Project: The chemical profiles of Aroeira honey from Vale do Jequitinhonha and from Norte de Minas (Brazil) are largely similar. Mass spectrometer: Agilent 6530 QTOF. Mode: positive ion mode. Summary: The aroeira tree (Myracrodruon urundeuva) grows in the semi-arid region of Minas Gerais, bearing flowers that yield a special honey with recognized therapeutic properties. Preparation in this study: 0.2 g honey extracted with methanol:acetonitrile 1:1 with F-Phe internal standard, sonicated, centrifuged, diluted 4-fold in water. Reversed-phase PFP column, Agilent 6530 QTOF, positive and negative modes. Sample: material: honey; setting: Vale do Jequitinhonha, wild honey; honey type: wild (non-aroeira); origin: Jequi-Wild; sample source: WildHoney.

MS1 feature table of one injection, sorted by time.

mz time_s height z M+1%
943.991 718 1.3e3 - -
205.123 718 1.2e3 - -
233.074 718 9.7e2 - -
151.076 718 9.6e2 - -
287.126 718 2.1e3 - -
427.140 718 1.4e3 - -
163.114 718 1.3e3 - -
211.093 718 1.2e3 - -
281.172 718 1.1e3 - -
177.128 718 1.1e3 - -
219.136 718 9.7e2 - -
221.115 718 9.6e2 - -
273.169 719 1.9e3 - -
368.069 719 1.2e3 - -
363.167 719 9.7e2 - -
399.164 719 8.8e2 - -
369.063 719 2.0e3 - -
186.149 719 1.5e3 - -
281.046 719 1.1e3 - -
133.013 719 9.7e2 - -
175.116 719 8.8e2 - -
313.126 720 2.6e3 - -
102.128 720 2.3e3 - -
450.243 720 2.3e3 2 40
241.089 720 1.6e3 - -
144.175 720 1.4e3 - -
143.063 720 1.3e3 - -
353.304 720 1.2e3 - -
207.031 720 1.2e3 - -
116.932 720 1.1e3 - -
195.137 720 9.2e2 - -
102.092 720 9.0e2 - -
251.160 720 1.5e3 - -
476.209 720 1.0e3 - -
263.128 720 9.9e2 - -
216.124 720 9.7e2 - -
109.028 720 8.7e2 - -
121.029 721 2.3e3 - -
361.100 721 1.4e3 - -
223.130 721 1.4e3 - -
317.123 721 1.3e3 - -
441.803 721 1.3e3 - -
127.074 721 1.2e3 - -
120.952 721 1.2e3 - -
477.822 721 1.2e3 - -
406.248 721 3.2e3 1 42
405.247 721 2.9e3 - -
353.243 721 2.8e3 - -
120.081 721 1.4e3 - -
223.134 721 1.4e3 - -
158.190 721 1.3e3 - -
126.950 721 1.2e3 - -
238.142 721 1.0e3 - -
207.099 721 9.7e2 - -
170.155 722 1.7e3 - -
215.126 722 9.2e2 - -
371.170 723 1.4e3 - -
127.039 724 2.6e3 - -
221.080 724 1.4e3 - -
101.965 724 1.4e3 - -
145.955 724 1.1e3 - -
217.160 724 1.0e3 - -
299.089 725 2.4e3 - -
197.080 725 1.6e3 - -
128.143 725 1.2e3 - -
186.146 725 9.2e2 - -
269.061 725 1.4e3 - -
143.960 726 3.1e3 - -
151.034 726 2.8e3 - -
265.069 726 2.7e3 - -
205.086 726 2.7e3 - -
198.148 726 1.6e3 - -
241.142 726 1.5e3 - -
103.075 726 1.4e3 - -
209.115 726 1.3e3 - -
253.143 726 1.3e3 - -
158.002 726 1.1e3 - -
141.089 726 1.0e3 - -
114.066 726 9.8e2 - -
127.073 726 8.8e2 - -
163.076 726 9.1e2 - -
131.929 727 2.7e3 - -
111.010 727 2.1e3 - -
307.192 727 1.3e3 - -
177.957 727 1.2e3 - -
225.148 727 9.4e2 - -
111.043 727 9.1e2 - -
371.167 727 2.3e3 - -
142.964 728 1.7e3 - -
113.963 729 3.0e3 - -
